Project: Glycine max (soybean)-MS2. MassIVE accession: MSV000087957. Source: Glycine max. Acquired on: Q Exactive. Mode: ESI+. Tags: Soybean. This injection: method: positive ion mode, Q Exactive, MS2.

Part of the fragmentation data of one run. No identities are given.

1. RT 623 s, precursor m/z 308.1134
147.044 100
99.081 54
81.070 51
85.029 48
177.054 43
285.101 37
93.070 34
97.029 31
95.086 29
267.090 28
121.101 26
109.065 26
107.086 25
291.195 24

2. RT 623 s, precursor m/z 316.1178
114.092 100
69.071 84
122.060 75
109.101 37
124.076 37
81.070 35
67.055 32
69.034 30
279.039 26
83.050 26
95.086 26
219.017 24
93.070 24
153.054 22

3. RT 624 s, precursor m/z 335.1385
70.066 100
114.092 74
69.071 48
122.060 31
305.081 30
85.029 30
150.055 26
127.039 26
130.065 25
159.091 24
109.029 23
95.086 23
97.065 22
147.044 21

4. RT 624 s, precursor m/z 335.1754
70.066 100
114.091 70
69.071 54
97.065 39
122.060 32
130.065 27
109.029 25
81.071 25
85.029 24
86.097 24
133.101 23
127.039 22
305.080 22
110.060 22

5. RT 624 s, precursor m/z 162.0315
131.049 100
105.070 64
119.086 48
135.044 35
85.029 33
72.081 31
133.065 28
133.101 25
144.081 25
107.086 24
103.055 22
145.028 21
61.029 19
147.044 18

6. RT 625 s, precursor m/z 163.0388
131.049 100
163.039 99
161.096 85
147.044 51
105.070 46
85.029 42
119.086 35
135.044 32
161.132 30
107.086 29
103.054 25
144.081 25
145.028 24
61.029 23

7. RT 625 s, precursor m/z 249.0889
98.985 100
81.034 30
85.029 29
127.039 24
69.034 20
109.029 19
81.070 13
158.996 13
135.117 12
97.029 11
95.086 11
173.012 10
93.070 9
177.007 9

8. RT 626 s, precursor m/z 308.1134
147.044 100
85.029 56
177.054 33
81.070 26
99.081 25
97.029 23
71.050 17
93.070 17
95.086 16
107.086 14
109.065 14
121.101 13
291.195 12
119.086 12

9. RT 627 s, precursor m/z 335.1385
70.066 100
127.039 79
114.092 75
69.071 73
85.029 63
109.029 60
97.065 46
81.034 41
122.060 36
97.029 35
95.086 35
81.070 35
107.086 33
69.034 33

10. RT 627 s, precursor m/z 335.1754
70.066 100
85.029 90
127.039 87
109.029 73
69.070 68
114.092 65
97.065 45
69.034 43
81.034 38
97.029 35
224.091 34
305.081 34
107.086 32
141.079 32

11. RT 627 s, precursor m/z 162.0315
131.049 100
105.070 72
85.029 64
135.044 57
119.086 50
72.081 43
61.029 39
107.049 38
133.101 32
133.065 32
103.055 31
107.086 30
73.029 25
91.039 24

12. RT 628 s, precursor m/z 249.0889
98.985 100
81.034 26
127.039 24
85.029 23
109.029 20
69.034 18
97.029 10
81.070 10
99.045 9
93.070 9
95.086 9
249.090 8
158.996 8
105.034 7

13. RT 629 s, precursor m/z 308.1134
147.044 100
85.029 56
81.070 33
177.055 24
99.081 23
97.029 22
93.070 19
95.086 19
109.065 17
121.101 17
71.050 17
107.086 16
119.086 14
67.055 13

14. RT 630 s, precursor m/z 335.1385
109.029 100
70.066 82
127.039 77
69.071 76
85.029 75
81.070 57
114.092 57
305.081 51
69.034 51
97.029 50
97.065 45
137.060 45
109.102 41
121.101 38

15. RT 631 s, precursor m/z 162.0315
131.049 100
105.070 69
85.029 54
135.044 53
119.086 47
72.081 38
107.049 38
61.029 37
133.101 30
133.065 28
103.054 26
107.086 24
91.039 22
73.029 21

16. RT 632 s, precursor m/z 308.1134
147.044 100
85.029 67
81.070 48
99.081 32
177.055 30
93.070 30
95.086 29
107.086 27
109.065 25
121.101 23
71.050 21
67.055 20
133.101 20
119.086 20

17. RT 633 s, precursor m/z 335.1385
114.092 100
127.039 41
85.029 39
109.029 34
69.071 33
70.066 32
305.081 26
95.086 25
69.034 24
137.060 23
97.065 21
147.117 21
97.029 20
81.070 20

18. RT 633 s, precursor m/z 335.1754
114.092 100
109.029 29
85.029 29
127.039 28
69.070 27
70.066 20
97.065 20
97.029 18
95.086 18
81.070 18
107.086 17
109.101 17
177.055 16
69.034 16

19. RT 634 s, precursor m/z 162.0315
131.049 100
105.070 76
85.029 50
72.081 49
119.086 46
135.044 46
107.086 35
61.029 34
133.065 33
107.049 30
133.101 28
93.070 25
103.055 23
91.039 23

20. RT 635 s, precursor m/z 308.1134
147.044 100
85.029 87
81.070 66
177.055 48
99.081 44
95.086 39
107.086 39
93.070 36
121.101 34
71.050 33
97.029 33
109.065 28
119.086 27
67.055 25

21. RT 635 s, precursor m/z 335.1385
114.092 100
127.039 13
109.029 12
85.029 11
69.071 10
228.161 9
81.070 9
177.055 9
97.065 9
95.086 8
70.066 8
69.034 8
305.081 8
133.101 7

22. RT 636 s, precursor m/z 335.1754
114.092 100
109.029 13
127.039 12
69.071 10
85.029 9
228.159 8
70.066 8
177.054 7
81.070 7
97.029 7
115.095 7
305.081 6
69.034 6
209.165 6

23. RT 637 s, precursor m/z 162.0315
131.049 100
105.070 79
119.086 58
85.029 56
72.081 44
61.029 42
135.044 42
133.101 32
107.086 31
133.065 31
121.065 30
93.070 29
107.050 27
103.055 25

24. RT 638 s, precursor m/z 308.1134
85.029 100
147.044 96
177.055 80
81.070 70
97.029 53
95.086 49
93.070 43
107.086 40
121.101 39
99.081 36
119.086 33
109.102 32
71.050 31
67.055 28

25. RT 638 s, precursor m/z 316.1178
81.070 100
85.029 85
137.133 43
127.039 29
145.049 24
95.086 20
97.029 17
114.092 13
135.117 12
122.060 12
109.029 12
107.086 11
163.060 11
69.071 10

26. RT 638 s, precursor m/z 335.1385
114.092 100
109.029 11
81.071 10
228.159 10
127.039 10
85.029 10
69.071 8
107.086 8
69.034 7
97.029 7
109.101 7
305.080 7
70.066 6
73.029 6

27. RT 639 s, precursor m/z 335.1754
114.092 100
228.159 11
127.039 11
69.071 11
107.086 10
85.029 10
109.029 9
97.029 9
305.081 9
95.086 8
81.070 8
333.080 7
81.034 7
69.034 7

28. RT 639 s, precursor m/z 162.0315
131.049 100
85.029 98
105.070 85
119.086 64
81.070 50
72.081 50
61.029 41
107.086 40
135.044 40
133.065 40
133.101 37
95.016 37
121.065 30
93.070 28

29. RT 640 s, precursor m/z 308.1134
85.029 100
147.044 69
81.070 61
177.055 53
97.029 40
95.086 39
93.070 39
107.086 35
121.101 33
99.081 33
71.050 31
67.055 27
119.086 26
109.101 25

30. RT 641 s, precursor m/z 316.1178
81.070 100
85.029 90
137.133 49
145.049 28
127.039 28
97.029 16
95.086 16
163.060 13
135.117 12
107.086 10
109.029 10
122.060 8
69.034 7
69.070 7
